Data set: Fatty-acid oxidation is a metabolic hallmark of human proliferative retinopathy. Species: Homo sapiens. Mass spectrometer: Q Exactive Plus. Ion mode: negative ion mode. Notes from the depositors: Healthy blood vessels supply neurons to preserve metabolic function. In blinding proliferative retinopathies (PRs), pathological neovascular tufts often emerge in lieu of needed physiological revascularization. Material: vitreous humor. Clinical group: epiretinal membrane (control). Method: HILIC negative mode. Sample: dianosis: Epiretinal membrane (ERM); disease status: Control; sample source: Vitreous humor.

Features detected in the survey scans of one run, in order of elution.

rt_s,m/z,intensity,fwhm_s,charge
295,129.019,1.5e6,6,1
295,142.999,9.0e5,6,-
295,361.013,7.6e5,7,-
295,111.009,5.2e5,10,-
295,205.036,5.0e5,8,-
295,83.014,2.6e5,2,-
295,234.992,2.3e5,1,-
295,249.977,1.6e5,2,-
296,257.028,1.8e6,7,-
296,99.009,1.2e6,9,-
296,212.067,3.6e5,16,-
296,212.085,2.9e5,4,-
296,233.030,2.3e5,3,-
296,88.012,2.1e5,3,-
296,117.019,1.6e5,2,-
296,443.016,1.5e5,2,-
296,174.017,1.2e6,12,-
296,373.039,4.1e5,4,-
296,339.031,3.7e5,7,-
296,197.007,4.7e5,9,-
296,214.079,1.9e5,4,-
297,85.029,5.5e5,6,-
297,212.084,3.5e5,13,-
297,279.010,3.3e5,5,-
297,253.002,3.5e5,7,-
297,351.058,1.6e5,1,-
297,71.014,1.1e6,7,-
297,73.029,3.6e5,9,-
297,267.018,2.0e5,2,-
298,370.089,1.5e5,2,-
298,518.860,4.4e5,4,1
298,212.065,3.8e5,27,-
298,102.020,7.9e5,4,-
298,85.029,4.8e5,2,-
298,175.008,2.5e5,1,-
298,83.014,2.5e5,1,-
298,609.331,2.1e5,2,-
298,163.025,2.0e5,2,-
298,141.012,7.2e5,8,-
299,175.019,1.7e6,4,-
300,85.030,3.9e5,4,-
300,175.013,3.2e5,4,-
300,508.318,1.6e5,2,-
300,183.189,1.5e5,3,-
300,235.112,1.6e5,9,-
301,71.014,6.3e5,6,-
301,175.060,2.3e5,6,-
301,293.790,1.5e5,3,-
301,175.010,2.0e5,2,-
301,141.026,1.9e5,4,-
301,163.061,1.6e5,1,-
301,108.996,1.5e6,17,-
301,320.998,2.1e5,6,-
301,414.255,1.8e5,4,-
301,207.080,1.7e5,2,-
301,541.338,1.7e5,5,-
301,222.976,1.6e5,3,-
301,526.347,1.5e5,2,-
301,141.012,6.2e5,6,-
301,142.999,3.8e5,1,-
301,263.107,2.5e5,5,-
302,225.080,5.3e5,29,-
302,451.307,1.9e5,5,-
302,475.307,1.9e5,7,-
302,249.976,1.5e5,2,-
302,175.050,4.3e5,8,-
302,117.001,3.6e5,24,-
302,141.029,2.0e5,3,-
302,391.238,1.6e5,3,-
303,537.344,5.7e5,18,1
303,192.070,4.9e5,22,-
303,220.065,3.8e5,23,-
303,286.105,3.6e5,21,-
303,207.080,1.6e5,3,-
303,432.265,1.6e5,5,-
303,141.003,1.5e5,2,-
303,463.307,2.2e5,13,-
303,495.304,1.7e5,2,-
303,119.017,1.5e6,18,1
303,351.094,3.6e5,19,-
303,519.333,1.7e5,2,-
303,365.110,2.3e5,12,-
303,235.064,1.9e5,9,-
304,285.047,1.8e6,217,-
304,523.328,1.7e5,2,-
304,617.350,1.6e5,3,1
304,365.223,3.1e5,17,-
304,175.053,2.0e5,6,-
304,195.058,1.6e5,9,-
304,211.065,9.0e5,57,-
304,212.066,3.2e5,2,-
304,174.059,2.7e5,12,-
304,291.102,2.4e5,15,-
304,111.020,1.6e5,5,-
305,141.012,6.1e5,6,-
305,287.052,2.1e5,8,-
305,141.003,1.6e5,4,-
305,193.036,5.1e5,6,-
305,187.973,6.6e5,75,-
305,177.047,5.0e5,50,-
